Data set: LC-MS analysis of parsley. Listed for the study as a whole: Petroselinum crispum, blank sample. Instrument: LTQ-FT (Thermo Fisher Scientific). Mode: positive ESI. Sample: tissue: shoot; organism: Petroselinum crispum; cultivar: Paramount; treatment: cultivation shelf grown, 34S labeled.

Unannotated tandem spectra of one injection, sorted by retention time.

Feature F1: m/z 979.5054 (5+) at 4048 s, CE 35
[[634.179, 42],[894.763, 47],[946.241, 34],[960.670, 42],[1059.400, 37],[1116.735, 48],[1121.140, 57],[1121.820, 79],[1156.062, 59],[1156.938, 62],[1191.934, 59],[1195.657, 34],[1320.064, 50],[1320.749, 93],[1394.090, 75],[1395.107, 37],[1486.932, 100],[1488.005, 43]]

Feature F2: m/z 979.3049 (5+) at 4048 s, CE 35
[[634.615, 40],[654.936, 31],[702.607, 37],[894.558, 28],[946.219, 48],[960.204, 35],[961.307, 28],[1110.113, 54],[1110.737, 31],[1121.633, 62],[1156.063, 50],[1156.916, 64],[1195.420, 34],[1320.084, 100],[1320.865, 84],[1393.845, 82],[1486.589, 61],[1487.392, 75]]

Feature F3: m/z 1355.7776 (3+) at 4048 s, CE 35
[[570.577, 4],[1154.865, 5],[1183.228, 8],[1192.298, 4],[1198.284, 69],[1219.043, 7],[1231.922, 14],[1247.611, 35],[1297.504, 4],[1304.089, 8],[1404.131, 14],[1460.566, 15],[1591.203, 6],[1648.280, 24],[1704.633, 4],[1796.320, 9],[1797.144, 100],[1847.405, 8]]

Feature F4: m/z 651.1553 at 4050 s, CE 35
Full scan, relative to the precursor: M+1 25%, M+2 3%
[[271.070, 100],[403.313, 2],[433.203, 5],[475.135, 3],[519.221, 62],[565.124, 6]]

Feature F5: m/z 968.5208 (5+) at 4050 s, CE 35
[[313.229, 15],[410.283, 18],[480.344, 41],[640.254, 84],[654.094, 20],[806.390, 16],[872.754, 94],[873.358, 35],[917.615, 40],[950.784, 28],[1066.080, 75],[1070.751, 35],[1103.026, 100],[1107.147, 92],[1168.416, 25],[1261.576, 61],[1599.861, 22],[1767.750, 16]]

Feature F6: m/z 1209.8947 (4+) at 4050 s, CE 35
[[1054.495, 9],[1055.494, 5],[1103.651, 6],[1164.953, 6],[1256.156, 5],[1256.801, 7],[1262.448, 46],[1357.139, 11],[1394.331, 24],[1395.058, 17],[1428.163, 20],[1428.828, 6],[1465.629, 5],[1471.162, 23],[1471.868, 8],[1477.227, 100],[1477.860, 27],[1478.478, 6]]

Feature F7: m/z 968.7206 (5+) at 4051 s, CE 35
[[864.197, 20],[873.292, 30],[909.931, 49],[942.256, 16],[946.371, 29],[950.876, 17],[1017.346, 28],[1045.773, 44],[1066.625, 35],[1070.553, 18],[1074.033, 19],[1098.661, 18],[1102.894, 100],[1103.696, 29],[1107.352, 25],[1108.183, 13],[1164.851, 17],[1261.611, 19]]

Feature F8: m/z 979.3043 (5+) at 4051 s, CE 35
[[702.583, 48],[946.167, 30],[959.999, 34],[1059.241, 33],[1073.524, 31],[1080.056, 46],[1116.657, 58],[1121.697, 42],[1155.859, 48],[1156.730, 57],[1191.833, 78],[1192.603, 42],[1195.278, 33],[1320.099, 79],[1320.975, 74],[1393.677, 54],[1394.481, 53],[1487.005, 100]]

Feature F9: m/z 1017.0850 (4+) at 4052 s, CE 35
[[509.176, 74],[728.177, 47],[781.556, 47],[903.936, 100],[931.262, 91],[982.707, 51],[1000.740, 72],[1214.768, 59],[1231.883, 51],[1280.242, 47],[1282.516, 47],[1304.083, 63],[1390.448, 43]]

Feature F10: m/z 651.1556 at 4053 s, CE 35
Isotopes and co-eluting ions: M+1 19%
[[271.058, 100],[433.185, 6],[475.127, 3],[519.159, 70],[565.228, 6]]

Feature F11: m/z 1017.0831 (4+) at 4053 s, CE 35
[[637.160, 39],[701.412, 25],[801.542, 19],[888.641, 23],[914.645, 37],[928.560, 17],[981.650, 37],[988.764, 33],[1000.591, 100],[1120.393, 21],[1192.450, 36],[1532.322, 34]]

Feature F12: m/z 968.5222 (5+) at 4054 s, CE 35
[[546.626, 12],[635.323, 15],[674.217, 16],[728.556, 15],[894.647, 15],[909.110, 35],[911.517, 30],[924.236, 13],[932.180, 14],[950.826, 39],[1017.267, 81],[1045.651, 49],[1102.689, 100],[1261.543, 74],[1262.165, 9],[1442.539, 20]]

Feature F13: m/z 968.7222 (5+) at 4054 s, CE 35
[[509.264, 9],[806.469, 15],[873.003, 24],[909.481, 12],[936.273, 10],[946.804, 43],[976.723, 15],[1045.589, 14],[1051.944, 18],[1054.182, 9],[1054.818, 17],[1066.530, 9],[1103.306, 100],[1107.865, 42],[1256.373, 8],[1261.562, 7],[1262.425, 10],[1332.676, 7]]

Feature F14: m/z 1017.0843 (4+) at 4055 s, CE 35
[[783.524, 36],[853.473, 47],[879.436, 39],[891.459, 30],[914.089, 34],[918.702, 44],[919.519, 36],[931.304, 33],[999.424, 33],[1000.719, 77],[1100.901, 22],[1120.220, 100],[1155.659, 30],[1261.306, 41],[1409.753, 60]]

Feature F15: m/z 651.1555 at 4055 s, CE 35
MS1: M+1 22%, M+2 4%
[[271.057, 100],[403.281, 2],[433.143, 5],[475.267, 3],[519.251, 71],[565.121, 5],[632.994, 2]]

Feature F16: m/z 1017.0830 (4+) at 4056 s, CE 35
[[381.160, 19],[412.261, 22],[589.254, 24],[724.862, 35],[738.307, 30],[762.583, 37],[808.299, 74],[857.656, 49],[967.751, 37],[973.640, 32],[982.389, 24],[998.839, 100],[1000.877, 69],[1047.593, 37],[1084.139, 49],[1109.779, 51],[1130.710, 35],[1168.315, 27]]

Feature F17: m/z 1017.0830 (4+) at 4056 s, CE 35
[[842.380, 57],[854.240, 47],[855.211, 31],[955.667, 19],[970.884, 19],[996.192, 100],[1001.116, 60],[1002.374, 45],[1045.752, 40],[1183.434, 60],[1203.168, 69],[1656.590, 33]]

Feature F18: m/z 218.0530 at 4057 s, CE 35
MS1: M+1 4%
[[161.077, 7],[173.067, 17],[185.054, 37],[186.070, 4],[189.046, 23],[201.994, 100],[202.979, 9]]

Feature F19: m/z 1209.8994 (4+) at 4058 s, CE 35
[[805.100, 32],[829.647, 26],[1043.475, 40],[1166.714, 32],[1191.734, 29],[1237.472, 27],[1250.091, 58],[1261.140, 55],[1262.031, 41],[1290.476, 24],[1350.009, 41],[1388.014, 22],[1393.132, 27],[1427.733, 29],[1452.136, 26],[1475.868, 100],[1481.291, 23],[1523.069, 32]]

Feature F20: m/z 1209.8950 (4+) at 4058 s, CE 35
[[884.436, 9],[1036.532, 14],[1054.562, 10],[1155.125, 8],[1163.815, 11],[1165.494, 12],[1168.507, 19],[1192.226, 9],[1250.066, 20],[1255.006, 9],[1261.819, 45],[1262.594, 16],[1357.923, 19],[1394.193, 28],[1451.299, 18],[1460.508, 10],[1470.811, 48],[1476.745, 100]]

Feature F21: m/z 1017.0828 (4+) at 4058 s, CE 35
[[455.919, 64],[739.726, 86],[901.425, 43],[944.424, 50],[979.341, 100],[1038.592, 33],[1117.658, 43],[1198.079, 49],[1266.339, 59]]

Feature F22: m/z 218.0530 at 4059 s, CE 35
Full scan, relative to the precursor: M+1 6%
[[161.115, 7],[173.105, 17],[185.067, 37],[189.074, 23],[202.000, 100],[203.049, 2]]

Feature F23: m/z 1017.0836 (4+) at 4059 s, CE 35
[[655.033, 78],[847.091, 80],[979.021, 59],[1211.250, 51],[1247.844, 71],[1372.267, 100],[1476.890, 80]]

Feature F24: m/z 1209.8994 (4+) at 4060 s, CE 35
[[894.937, 28],[903.676, 33],[1036.822, 53],[1046.848, 44],[1121.671, 31],[1127.510, 37],[1164.494, 80],[1191.640, 55],[1219.775, 40],[1246.178, 26],[1256.290, 44],[1258.051, 28],[1262.156, 29],[1350.835, 49],[1387.723, 49],[1464.580, 50],[1476.259, 100],[1476.876, 100]]

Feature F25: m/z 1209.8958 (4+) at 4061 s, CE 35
[[646.102, 9],[1117.741, 8],[1163.636, 12],[1164.401, 9],[1256.301, 20],[1262.067, 32],[1291.051, 10],[1393.473, 10],[1394.289, 19],[1427.816, 31],[1459.827, 9],[1464.867, 13],[1470.943, 38],[1475.899, 19],[1476.738, 100],[1477.354, 11],[1602.005, 14],[1756.913, 24]]

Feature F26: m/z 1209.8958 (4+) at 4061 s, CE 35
[[618.603, 26],[639.939, 51],[673.348, 34],[885.948, 46],[961.261, 35],[1011.424, 27],[1103.167, 100],[1160.891, 60],[1174.733, 47],[1202.211, 42],[1261.031, 98],[1287.422, 38],[1308.851, 44],[1355.655, 34],[1425.226, 50],[1475.788, 72],[1740.807, 30],[1918.305, 28]]

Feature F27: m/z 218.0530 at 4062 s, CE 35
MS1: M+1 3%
[[161.190, 7],[173.198, 16],[185.173, 37],[189.160, 22],[202.102, 100]]

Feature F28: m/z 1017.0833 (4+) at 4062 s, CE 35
[[465.697, 31],[481.075, 32],[736.436, 15],[854.414, 24],[869.377, 15],[935.279, 34],[952.786, 11],[989.289, 26],[997.247, 44],[998.518, 36],[1000.593, 100],[1002.839, 19],[1025.683, 19],[1148.972, 45],[1277.099, 27]]

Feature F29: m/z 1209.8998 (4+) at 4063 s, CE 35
[[867.542, 39],[995.047, 60],[1029.345, 45],[1048.870, 62],[1156.744, 85],[1191.555, 43],[1193.180, 50],[1196.288, 95],[1261.689, 88],[1281.826, 34],[1349.906, 52],[1352.598, 36],[1363.725, 43],[1394.251, 100],[1464.538, 74],[1475.752, 56],[1812.213, 34],[1836.230, 41]]

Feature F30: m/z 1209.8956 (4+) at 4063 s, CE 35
[[1037.386, 9],[1038.015, 9],[1054.882, 12],[1103.151, 8],[1164.878, 24],[1191.593, 12],[1252.521, 8],[1256.091, 12],[1261.999, 35],[1357.999, 10],[1394.063, 61],[1421.874, 10],[1427.721, 24],[1470.883, 74],[1476.716, 100],[1601.483, 9],[1756.730, 25],[1892.338, 15]]

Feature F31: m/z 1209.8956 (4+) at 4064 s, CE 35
[[410.410, 45],[653.907, 55],[951.716, 54],[975.570, 56],[1003.457, 68],[1052.119, 43],[1163.046, 51],[1164.337, 37],[1183.000, 42],[1186.756, 50],[1261.123, 54],[1366.292, 65],[1470.343, 60],[1471.870, 58],[1476.331, 100],[1507.340, 70],[1508.418, 50],[1550.641, 79]]

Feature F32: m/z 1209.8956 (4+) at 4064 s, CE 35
[[1036.661, 6],[1054.536, 8],[1155.325, 6],[1164.023, 7],[1164.710, 6],[1168.905, 10],[1196.872, 7],[1255.676, 10],[1262.092, 34],[1333.154, 6],[1356.298, 17],[1394.173, 34],[1427.701, 27],[1428.315, 7],[1451.218, 9],[1460.001, 6],[1470.886, 30],[1476.911, 100]]

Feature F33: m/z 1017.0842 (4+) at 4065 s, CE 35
[[538.189, 29],[781.383, 30],[905.008, 49],[987.789, 18],[992.252, 100],[998.899, 46],[1000.467, 98],[1075.864, 53],[1244.738, 49],[1301.250, 45],[1530.185, 57]]

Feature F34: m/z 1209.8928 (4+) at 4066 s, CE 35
[[827.219, 47],[835.028, 31],[918.726, 29],[946.431, 46],[951.617, 63],[1167.993, 100],[1180.931, 31],[1191.692, 92],[1192.566, 34],[1202.367, 29],[1310.251, 34],[1357.854, 60],[1393.123, 93],[1472.394, 29],[1476.337, 50],[1519.678, 44],[1826.916, 29],[1843.319, 27]]

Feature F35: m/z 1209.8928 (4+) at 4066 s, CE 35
[[810.916, 6],[1054.612, 6],[1055.578, 5],[1155.595, 6],[1163.988, 13],[1250.165, 5],[1255.955, 19],[1261.935, 41],[1262.639, 6],[1326.809, 8],[1356.649, 24],[1394.237, 24],[1427.829, 34],[1460.336, 7],[1464.472, 5],[1470.985, 65],[1476.841, 100],[1477.674, 13]]

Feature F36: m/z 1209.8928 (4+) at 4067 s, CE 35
[[410.372, 4],[1054.510, 11],[1103.347, 7],[1164.284, 7],[1169.093, 4],[1255.841, 4],[1256.566, 5],[1262.166, 48],[1356.552, 14],[1394.253, 30],[1422.074, 9],[1428.226, 14],[1451.723, 4],[1465.390, 5],[1470.724, 13],[1471.337, 17],[1477.126, 100],[1478.137, 5]]

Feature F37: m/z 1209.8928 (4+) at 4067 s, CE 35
[[504.333, 16],[884.617, 17],[885.486, 16],[977.378, 19],[1047.518, 14],[1115.874, 30],[1123.082, 24],[1192.925, 28],[1261.077, 29],[1331.837, 45],[1426.810, 29],[1470.035, 100],[1470.979, 12],[1476.096, 63],[1614.061, 19]]

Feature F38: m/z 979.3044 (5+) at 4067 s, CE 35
[[634.501, 32],[752.954, 32],[946.246, 57],[960.119, 68],[1073.842, 32],[1110.283, 36],[1121.376, 60],[1155.846, 41],[1156.563, 69],[1189.829, 52],[1191.908, 67],[1195.330, 47],[1320.142, 100],[1321.063, 81],[1393.740, 47],[1394.760, 52],[1486.595, 43],[1487.518, 93]]

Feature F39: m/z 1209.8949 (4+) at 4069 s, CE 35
[[410.242, 7],[844.711, 4],[951.123, 4],[1036.563, 8],[1163.902, 5],[1164.527, 5],[1168.734, 5],[1191.590, 4],[1256.002, 16],[1262.036, 34],[1356.245, 6],[1394.244, 26],[1427.995, 25],[1451.990, 7],[1470.845, 16],[1476.360, 14],[1476.968, 100],[1609.437, 5]]

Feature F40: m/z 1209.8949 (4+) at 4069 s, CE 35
[[410.379, 5],[1054.505, 7],[1055.399, 3],[1103.515, 5],[1164.225, 10],[1197.362, 4],[1256.102, 8],[1261.680, 8],[1262.324, 30],[1356.523, 16],[1394.244, 16],[1427.997, 18],[1428.776, 3],[1451.321, 3],[1465.177, 3],[1471.036, 30],[1477.077, 100],[1478.346, 4]]

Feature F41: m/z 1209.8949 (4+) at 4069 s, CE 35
[[787.651, 35],[885.555, 63],[918.650, 46],[974.702, 45],[1042.676, 39],[1087.225, 43],[1105.088, 71],[1116.469, 78],[1123.403, 61],[1181.982, 100],[1183.737, 57],[1191.538, 76],[1227.315, 35],[1254.839, 82],[1355.579, 39],[1458.582, 80],[1477.519, 43],[1479.607, 47]]

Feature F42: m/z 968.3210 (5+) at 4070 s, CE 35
[[308.171, 17],[550.474, 19],[650.228, 19],[805.601, 25],[818.402, 30],[872.764, 25],[879.867, 43],[909.280, 100],[916.987, 16],[935.268, 31],[946.177, 72],[949.318, 16],[950.680, 17],[1055.818, 24],[1100.263, 69],[1101.393, 23],[1212.479, 61],[1261.638, 40]]

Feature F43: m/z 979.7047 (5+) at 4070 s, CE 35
[[634.463, 32],[894.742, 38],[951.290, 38],[960.059, 37],[1073.789, 39],[1116.952, 50],[1121.098, 35],[1121.917, 45],[1156.281, 75],[1157.230, 37],[1191.595, 37],[1192.393, 61],[1195.634, 37],[1320.587, 100],[1321.516, 42],[1394.554, 86],[1487.120, 66],[1487.955, 52]]

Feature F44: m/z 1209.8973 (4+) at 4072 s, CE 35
[[410.357, 6],[1054.498, 10],[1055.512, 6],[1164.190, 5],[1256.088, 9],[1256.821, 7],[1262.162, 48],[1356.669, 12],[1382.267, 4],[1394.324, 38],[1421.954, 5],[1427.874, 22],[1428.618, 4],[1470.580, 9],[1471.206, 24],[1471.829, 8],[1476.482, 8],[1477.106, 100]]

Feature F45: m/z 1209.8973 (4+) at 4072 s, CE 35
[[410.398, 24],[574.608, 39],[597.348, 37],[750.848, 49],[809.694, 43],[1036.528, 33],[1147.719, 74],[1150.763, 33],[1155.463, 27],[1191.479, 48],[1285.460, 39],[1358.524, 76],[1420.285, 27],[1471.344, 100],[1476.121, 43],[1756.363, 41],[1865.625, 39]]

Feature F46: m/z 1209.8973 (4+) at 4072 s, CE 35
[[410.288, 4],[1054.392, 10],[1055.519, 4],[1103.596, 5],[1164.704, 3],[1256.507, 11],[1261.737, 3],[1262.537, 41],[1356.812, 11],[1394.259, 19],[1395.017, 13],[1422.065, 3],[1428.354, 25],[1465.050, 6],[1465.986, 3],[1471.595, 27],[1477.157, 100],[1477.923, 17]]

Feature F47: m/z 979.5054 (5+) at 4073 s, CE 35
[[752.782, 39],[940.613, 32],[951.353, 40],[959.971, 41],[1059.549, 31],[1073.764, 33],[1110.606, 34],[1117.065, 59],[1156.081, 70],[1156.782, 66],[1189.815, 35],[1191.915, 64],[1319.967, 94],[1320.898, 100],[1393.755, 63],[1394.558, 44],[1487.093, 82],[1487.825, 50]]

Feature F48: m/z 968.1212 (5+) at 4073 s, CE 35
[[722.109, 11],[786.409, 15],[789.532, 21],[800.376, 14],[825.002, 18],[893.234, 16],[896.411, 14],[904.190, 14],[946.347, 63],[1017.357, 45],[1055.019, 18],[1102.863, 82],[1107.231, 100],[1330.857, 15],[1395.526, 27],[1421.066, 31]]

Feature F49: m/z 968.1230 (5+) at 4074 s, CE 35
[[557.730, 13],[714.717, 18],[725.588, 12],[860.976, 15],[932.605, 15],[934.982, 37],[946.540, 31],[987.759, 29],[1045.404, 22],[1046.115, 18],[1066.095, 34],[1073.879, 33],[1102.742, 100],[1103.492, 69],[1128.988, 12],[1164.251, 22],[1205.616, 13],[1608.974, 12]]

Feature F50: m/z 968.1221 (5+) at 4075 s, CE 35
[[701.784, 6],[806.214, 5],[809.866, 6],[861.092, 15],[870.098, 6],[873.112, 19],[925.917, 6],[936.456, 9],[946.205, 50],[1047.422, 4],[1054.350, 6],[1103.298, 100],[1105.046, 13],[1107.535, 16],[1129.104, 7],[1131.908, 13],[1164.592, 9],[1261.916, 45]]

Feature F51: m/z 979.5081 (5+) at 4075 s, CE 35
[[634.392, 41],[753.336, 33],[894.506, 36],[960.659, 37],[1110.436, 42],[1116.655, 35],[1117.480, 31],[1121.511, 80],[1155.967, 53],[1156.781, 61],[1182.850, 32],[1191.887, 54],[1195.424, 34],[1320.516, 100],[1321.318, 46],[1394.036, 82],[1487.071, 97],[1488.030, 55]]

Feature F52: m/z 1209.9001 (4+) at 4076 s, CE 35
[[410.313, 5],[1054.507, 11],[1055.658, 5],[1103.607, 3],[1164.391, 6],[1256.575, 9],[1261.672, 4],[1262.417, 31],[1356.808, 11],[1393.859, 5],[1394.460, 30],[1422.141, 4],[1427.772, 5],[1428.373, 17],[1459.487, 3],[1471.291, 28],[1476.684, 14],[1477.329, 100]]

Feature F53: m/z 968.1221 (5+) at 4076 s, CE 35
[[655.319, 5],[873.231, 20],[903.325, 6],[909.989, 16],[935.087, 6],[939.401, 7],[946.850, 29],[1045.766, 29],[1054.776, 8],[1071.170, 16],[1073.988, 5],[1103.459, 100],[1107.782, 35],[1164.518, 12],[1168.769, 7],[1213.255, 13],[1261.871, 14],[1419.063, 7]]

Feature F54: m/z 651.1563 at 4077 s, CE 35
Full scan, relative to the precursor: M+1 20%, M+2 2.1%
[[271.080, 100],[432.960, 5],[475.164, 3],[519.227, 64],[565.130, 7]]

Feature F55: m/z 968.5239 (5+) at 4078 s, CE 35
[[664.028, 14],[872.952, 13],[902.640, 13],[909.860, 18],[935.197, 18],[946.316, 100],[1054.506, 18],[1071.045, 36],[1088.469, 10],[1103.122, 76],[1168.485, 45],[1189.530, 12],[1195.771, 10],[1212.515, 12],[1255.454, 24],[1262.052, 17],[1450.880, 17],[1477.189, 15]]

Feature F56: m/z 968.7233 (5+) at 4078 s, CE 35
[[715.783, 7],[873.037, 18],[905.831, 18],[910.164, 8],[946.591, 75],[950.205, 8],[1017.425, 9],[1045.687, 31],[1054.601, 12],[1066.528, 9],[1070.715, 8],[1103.137, 100],[1107.800, 16],[1131.998, 8],[1155.750, 12],[1203.510, 8],[1213.273, 12],[1415.842, 13]]

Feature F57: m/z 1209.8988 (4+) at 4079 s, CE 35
[[410.294, 4],[1054.558, 6],[1055.500, 5],[1103.568, 5],[1164.148, 6],[1256.548, 6],[1262.353, 39],[1356.740, 15],[1394.614, 25],[1395.495, 4],[1422.259, 4],[1427.640, 5],[1428.287, 20],[1465.156, 7],[1470.984, 16],[1471.695, 16],[1476.744, 25],[1477.365, 100]]

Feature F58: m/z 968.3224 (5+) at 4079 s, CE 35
[[714.375, 17],[772.544, 19],[811.490, 24],[839.603, 17],[878.081, 17],[902.318, 29],[924.416, 39],[926.104, 15],[945.970, 27],[949.896, 100],[1045.128, 89],[1070.422, 39],[1111.481, 37],[1132.796, 56],[1168.560, 52],[1261.003, 30],[1348.630, 17],[1457.873, 15]]

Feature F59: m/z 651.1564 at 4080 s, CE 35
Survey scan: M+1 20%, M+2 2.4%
[[271.063, 100],[403.243, 3],[433.217, 5],[475.231, 4],[519.151, 68],[565.122, 7]]

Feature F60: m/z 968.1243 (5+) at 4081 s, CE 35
[[861.022, 5],[873.197, 21],[932.599, 5],[946.508, 45],[947.276, 8],[951.084, 5],[999.785, 10],[1045.897, 9],[1053.434, 8],[1054.221, 7],[1071.159, 15],[1103.214, 100],[1107.683, 15],[1126.447, 5],[1168.667, 5],[1201.695, 6],[1213.050, 5],[1261.996, 16]]

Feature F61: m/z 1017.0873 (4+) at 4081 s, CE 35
[[725.546, 35],[765.888, 38],[777.468, 29],[837.341, 54],[849.320, 85],[971.160, 42],[972.457, 32],[1000.400, 100],[1049.609, 42],[1063.668, 46],[1100.617, 32],[1120.191, 29],[1183.086, 49],[1212.327, 46],[1247.068, 59],[1268.646, 52],[1308.689, 39],[1415.753, 59]]

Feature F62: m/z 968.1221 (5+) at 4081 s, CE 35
[[525.581, 5],[653.920, 5],[662.946, 8],[673.839, 5],[750.971, 7],[771.378, 5],[821.582, 6],[939.658, 6],[946.012, 28],[950.230, 7],[1013.007, 8],[1066.537, 10],[1103.087, 100],[1107.658, 23],[1160.823, 12],[1168.568, 14],[1261.986, 11],[1488.979, 5]]

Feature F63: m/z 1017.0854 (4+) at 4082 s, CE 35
[[804.330, 36],[813.460, 45],[835.019, 36],[849.247, 60],[851.182, 77],[873.813, 39],[878.644, 49],[914.968, 44],[970.760, 35],[971.386, 69],[984.455, 92],[998.723, 46],[1095.481, 49],[1119.512, 60],[1155.396, 100],[1189.485, 35],[1247.537, 83],[1269.163, 46]]

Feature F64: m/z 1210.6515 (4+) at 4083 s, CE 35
[[845.104, 5],[1054.510, 9],[1058.091, 6],[1103.172, 10],[1192.609, 6],[1261.718, 40],[1355.671, 9],[1356.363, 22],[1359.261, 6],[1393.881, 23],[1427.290, 20],[1427.908, 14],[1431.333, 10],[1459.271, 6],[1470.662, 34],[1476.809, 100],[1756.580, 16],[1765.102, 9]]

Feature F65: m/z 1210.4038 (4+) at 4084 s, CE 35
[[1076.719, 10],[1155.682, 7],[1249.906, 7],[1255.365, 13],[1259.875, 6],[1261.980, 13],[1332.477, 13],[1356.051, 14],[1380.689, 8],[1387.558, 14],[1393.120, 10],[1393.929, 13],[1427.494, 19],[1464.633, 8],[1470.208, 30],[1470.931, 10],[1475.862, 37],[1476.636, 100]]

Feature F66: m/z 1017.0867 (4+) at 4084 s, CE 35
[[705.314, 51],[750.619, 27],[824.557, 33],[855.526, 42],[860.304, 33],[870.536, 48],[879.341, 42],[914.091, 30],[960.573, 67],[973.628, 63],[1063.632, 45],[1120.148, 48],[1154.666, 100],[1173.681, 27],[1242.559, 24],[1304.910, 60],[1341.642, 98]]

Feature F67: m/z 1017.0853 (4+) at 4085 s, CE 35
[[559.424, 60],[745.270, 69],[828.343, 27],[872.967, 100],[887.338, 25],[970.376, 39],[971.652, 42],[998.751, 50],[1000.818, 52],[1172.083, 89],[1261.079, 55],[1373.166, 43]]

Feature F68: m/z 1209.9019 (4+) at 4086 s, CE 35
[[1043.930, 5],[1054.489, 14],[1183.012, 4],[1255.552, 8],[1261.782, 47],[1350.378, 4],[1356.128, 18],[1393.873, 21],[1421.628, 10],[1427.167, 6],[1427.826, 27],[1432.681, 9],[1450.821, 5],[1470.197, 13],[1470.923, 24],[1475.875, 12],[1476.659, 100],[1478.234, 7]]

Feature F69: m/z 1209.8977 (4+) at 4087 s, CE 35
[[1036.335, 5],[1168.098, 8],[1217.058, 7],[1255.263, 11],[1261.067, 5],[1261.690, 39],[1348.799, 5],[1356.255, 12],[1382.289, 4],[1427.563, 7],[1451.060, 6],[1464.422, 5],[1469.818, 11],[1470.614, 11],[1476.450, 100],[1601.418, 5],[1756.456, 5],[1791.997, 4]]

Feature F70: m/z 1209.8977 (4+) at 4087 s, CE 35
[[646.081, 50],[698.110, 40],[718.308, 52],[1026.553, 38],[1054.685, 100],[1173.695, 52],[1185.742, 87],[1249.791, 99],[1261.079, 81],[1355.446, 44],[1374.851, 44],[1393.089, 98],[1421.522, 72],[1475.880, 87],[1476.538, 51],[1609.855, 52],[1707.907, 50],[1753.154, 44]]

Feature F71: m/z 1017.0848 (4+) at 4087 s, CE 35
[[401.480, 40],[790.714, 23],[815.271, 69],[879.811, 28],[883.369, 49],[894.432, 19],[955.739, 26],[970.621, 100],[988.724, 56],[997.414, 23],[999.744, 67],[1050.533, 37],[1063.624, 36],[1155.700, 42],[1183.274, 27],[1223.594, 52],[1229.392, 16],[1561.303, 35]]

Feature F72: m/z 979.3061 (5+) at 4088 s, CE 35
[[590.736, 22],[702.329, 27],[809.620, 20],[860.944, 25],[894.643, 32],[1117.214, 21],[1121.193, 39],[1156.390, 72],[1182.055, 34],[1190.172, 37],[1191.354, 25],[1192.529, 21],[1320.419, 100],[1321.503, 21],[1394.007, 53],[1394.825, 20],[1487.091, 57],[1487.916, 32]]

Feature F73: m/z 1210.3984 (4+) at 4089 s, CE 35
[[936.996, 5],[959.045, 6],[1036.553, 8],[1054.149, 6],[1163.194, 11],[1191.782, 9],[1261.650, 43],[1332.808, 7],[1356.098, 14],[1393.748, 11],[1394.858, 6],[1427.649, 18],[1451.025, 6],[1464.066, 6],[1470.495, 28],[1476.387, 100],[1478.316, 6],[1766.095, 5]]

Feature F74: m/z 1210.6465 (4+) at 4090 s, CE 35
[[557.253, 5],[1031.834, 4],[1054.692, 14],[1103.339, 9],[1182.693, 3],[1251.987, 4],[1255.938, 19],[1261.688, 41],[1262.732, 6],[1317.984, 4],[1343.658, 4],[1350.150, 6],[1356.387, 13],[1381.669, 3],[1393.712, 35],[1427.785, 19],[1470.642, 26],[1476.615, 100]]
